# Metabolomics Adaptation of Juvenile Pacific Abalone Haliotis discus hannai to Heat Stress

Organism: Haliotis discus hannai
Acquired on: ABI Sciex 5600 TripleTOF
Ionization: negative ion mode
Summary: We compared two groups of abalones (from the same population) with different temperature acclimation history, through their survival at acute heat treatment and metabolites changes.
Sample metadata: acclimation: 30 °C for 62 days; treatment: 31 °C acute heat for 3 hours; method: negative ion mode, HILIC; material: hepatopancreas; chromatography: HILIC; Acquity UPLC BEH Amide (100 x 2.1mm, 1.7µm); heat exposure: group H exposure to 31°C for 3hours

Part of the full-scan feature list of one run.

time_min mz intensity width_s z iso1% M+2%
0.32 282.084 5.5e4 2 2 28 -
0.32 283.084 3.9e4 2 2 27 -
0.36 355.213 1.3e5 2 1 18 -
0.36 341.198 6.1e4 2 1 17 -
0.37 248.986 1.6e5 6 - - -
0.37 369.193 2.3e4 2 - - -
0.37 251.051 2.3e4 2 - - -
0.37 548.833 2.1e4 2 - - -
0.38 293.195 8.3e5 2 1 11 3
0.38 135.978 4.0e4 3 - - -
0.38 337.222 3.7e4 2 - - -
0.38 321.227 3.1e4 3 - - -
0.39 265.163 1.0e6 4 1 11 3
0.39 309.190 1.7e5 3 1 14 -
0.39 465.329 2.3e4 5 1 28 -
0.39 169.060 2.0e4 3 - - -
0.40 126.912 5.2e6 2 - - -
0.40 380.733 1.5e5 2 - - -
0.40 307.174 4.0e4 3 1 15 -
0.42 403.051 5.7e4 3 1 25 4
0.42 397.249 3.4e4 3 1 29 -
0.42 277.163 3.4e4 3 - - -
0.42 233.025 2.7e4 2 - - -
0.42 279.142 1.8e4 4 - - -
0.43 339.220 5.2e6 3 1 16 3
0.43 325.202 3.0e6 3 1 16 4
0.43 275.074 7.6e4 3 1 17 -
0.43 441.276 2.2e4 3 - - -
0.44 311.185 1.3e6 3 1 17 4
0.44 297.169 3.2e5 3 1 18 5
0.44 229.066 5.8e4 2 - - -
0.44 285.019 3.0e4 14 1 19 -
0.44 337.203 1.9e4 3 - - -
0.45 119.983 7.7e5 2 - - -
0.45 353.198 3.0e5 2 1 22 -
0.45 249.094 1.6e5 3 - - -
0.45 269.100 4.6e4 3 - - -
0.45 247.052 3.1e4 2 - - -
0.46 79.962 1.6e5 2 - - -
0.46 112.991 8.7e4 3 - - -
0.46 68.999 6.2e4 2 - - -
0.46 111.953 4.5e4 2 - - -
0.46 466.118 1.9e4 3 - - -
0.46 473.116 1.7e4 4 - - -
0.47 129.063 4.5e5 3 1 5 -
0.47 163.049 1.9e5 3 1 8 -
0.47 459.101 6.6e4 3 1 24 -
0.47 91.060 4.1e4 3 - - -
0.47 198.457 3.2e4 3 - - -
0.47 190.061 3.0e4 3 - - -
0.47 156.075 2.5e4 2 - - -
0.47 203.025 1.9e4 3 - - -
0.47 96.964 1.8e4 33 - - -
0.48 528.957 1.2e5 3 1 18 6
0.48 227.050 4.4e4 2 - - -
0.48 305.232 2.0e4 4 - - -
0.48 559.360 1.7e4 3 - - -
0.49 147.020 1.3e5 3 1 5 10
0.49 99.013 6.7e4 3 - - -
0.49 241.016 6.3e4 2 - - -
0.49 190.976 3.8e4 3 - - -
0.49 291.215 3.8e4 3 1 18 -
0.49 174.031 2.0e4 3 - - -
0.51 355.213 1.0e5 3 1 20 5
0.51 487.097 4.2e4 4 - - -
0.51 213.033 3.2e4 2 1 10 -
0.51 314.029 3.1e4 2 1 16 -
0.52 421.063 2.6e5 5 1 15 3
0.52 341.197 4.8e4 3 1 24 -
0.52 313.094 2.4e4 2 - - -
0.52 165.049 2.0e4 3 - - -
0.52 159.038 1.7e4 2 - - -
0.55 309.296 5.3e5 3 - - -
0.55 303.248 3.6e5 2 1 19 -
0.55 281.263 3.5e5 2 1 16 -
0.55 657.451 2.1e5 3 1 37 -
0.55 463.329 1.1e5 2 - - -
0.55 223.039 1.1e5 3 - - -
0.55 285.236 9.6e4 4 1 22 -
0.55 199.017 8.0e4 3 1 11 -
0.55 307.280 7.6e4 2 - - -
0.55 331.281 5.4e4 4 - - -
0.55 239.071 5.1e4 3 1 21 -
0.55 531.268 4.2e4 4 1 41 -
0.55 465.344 3.7e4 2 - - -
0.55 563.259 3.3e4 7 - - -
0.55 730.567 2.9e4 3 1 48 -
0.55 158.069 2.6e4 3 - - -
0.55 460.334 2.5e4 2 - - -
0.55 210.001 2.0e4 2 - - -
0.55 224.040 1.9e4 3 - - -
0.56 153.989 8.9e5 2 - - -
0.56 437.313 3.4e5 3 - - -
0.56 80.969 2.4e5 2 - - -
0.56 255.245 1.8e5 4 1 18 -
0.56 435.297 1.5e5 2 - - -
0.56 415.326 1.0e5 3 - - -
0.56 301.233 9.0e4 3 1 23 -
0.56 279.247 8.3e4 4 - - -
0.56 389.308 7.6e4 3 - - -
0.56 110.980 5.6e4 3 - - -
0.56 125.103 4.3e4 2 - - -
0.56 169.095 3.2e4 3 - - -
0.56 155.985 3.1e4 2 - - -
0.56 369.192 2.8e4 4 1 21 -
0.56 317.228 2.4e4 5 - - -
0.56 673.446 1.8e4 3 1 49 -
0.56 433.092 1.8e4 3 - - -
0.57 61.992 1.5e6 4 - - -
0.57 277.231 1.2e5 3 1 20 -
0.57 275.215 8.5e4 3 1 20 -
0.57 361.277 7.6e4 2 - - -
0.57 363.236 3.6e4 3 - - -
0.57 253.230 3.3e4 4 1 17 -
0.57 385.038 2.9e4 4 - - -
0.58 227.213 1.8e5 3 1 15 -
0.59 410.258 2.5e5 2 - - -
0.59 144.053 1.8e5 2 - - -
0.59 416.305 3.9e4 2 - - -
0.59 287.128 2.9e4 3 - - -
0.59 165.048 1.9e4 3 - - -
0.60 408.243 2.6e5 3 - - -
0.60 445.209 1.0e5 3 - - -
0.60 250.088 9.0e4 3 1 9 -
0.60 565.274 4.7e4 5 1 35 7
0.60 309.039 3.4e4 3 - - -
0.62 362.255 1.3e6 3 1 16 4
0.62 171.020 4.5e5 3 1 8 4
0.62 388.272 2.8e5 2 - - -
0.62 386.255 1.4e5 2 - - -
0.62 359.059 3.0e4 4 1 16 -
0.62 175.033 2.8e4 2 - - -
0.62 365.254 2.3e4 4 - - -
0.62 76.973 1.9e4 4 - - -
0.63 351.239 6.0e5 3 1 16 4
0.63 119.982 5.3e5 22 - - -
0.63 384.239 2.3e5 3 1 21 -
0.63 382.225 2.0e5 3 - - -
0.63 236.071 1.2e5 3 - - -
0.63 360.239 1.1e5 4 - - -
0.63 581.270 4.7e4 3 1 37 8
0.63 417.096 4.4e4 4 - - -
0.63 179.044 3.9e4 2 - - -
0.63 121.977 2.2e4 21 - - -
0.63 493.065 1.9e4 4 1 26 -
0.64 334.223 3.8e5 2 - - -
0.64 272.109 8.3e4 3 - - -
0.64 337.222 5.7e4 3 - - -
0.64 476.329 4.0e4 3 - - -
0.64 241.033 2.3e4 3 - - -
0.65 331.280 4.5e5 3 1 25 -
0.65 719.299 6.6e4 3 - - -
0.65 133.998 4.1e4 2 - - -
0.66 721.542 4.1e7 3 1 40 9
0.66 276.103 1.6e5 2 - - -
0.66 719.526 1.1e5 3 1 50 -
0.66 769.545 8.8e4 3 - - -
0.66 767.530 7.5e4 3 1 45 -
0.66 228.056 5.5e4 3 - - -
0.66 842.531 3.7e4 3 - - -
0.66 242.072 2.5e4 2 - - -
0.66 371.208 1.7e4 5 - - -
0.67 329.266 2.0e6 3 1 22 -
0.67 309.296 1.6e6 3 1 20 2
0.67 256.041 2.7e5 2 1 7 -
0.67 315.249 2.2e5 3 - - -
0.67 403.050 1.3e5 4 1 22 -
0.67 259.255 9.9e4 2 - - -
0.67 254.028 5.1e4 3 - - -
0.67 262.125 3.8e4 5 - - -
0.69 303.248 1.4e7 3 1 17 -
0.69 305.263 9.1e5 3 1 18 -
0.69 307.279 6.7e5 3 1 22 -
0.69 295.277 2.1e5 3 - - -
0.69 254.994 1.7e5 4 - - -
0.69 327.249 1.7e5 3 - - -
0.69 260.110 8.4e4 2 - - -
0.69 189.043 7.3e4 3 - - -
0.69 232.040 4.2e4 5 - - -
0.69 482.209 4.1e4 2 - - -
0.69 454.214 2.9e4 3 - - -
0.69 424.236 2.4e4 5 - - -
0.70 301.233 1.7e7 2 1 16 -
0.70 281.263 1.3e7 3 1 15 -
0.70 279.248 4.8e6 2 1 16 -
0.70 284.281 2.1e5 3 - - -
0.70 280.080 1.6e5 2 - - -
0.70 230.060 5.2e4 3 - - -
0.70 258.093 3.6e4 5 - - -
0.70 565.275 3.2e4 5 1 40 17
0.70 288.105 3.1e4 3 - - -
0.70 250.124 2.6e4 3 - - -
0.70 316.136 2.5e4 3 - - -
0.70 314.122 2.3e4 2 - - -
0.70 299.216 1.9e4 2 - - -
0.70 400.234 1.7e4 3 - - -
0.70 404.268 1.7e4 2 - - -
0.71 269.261 3.3e5 3 1 17 -
0.71 267.246 1.9e5 3 - - -
0.71 381.249 1.3e5 2 1 22 -
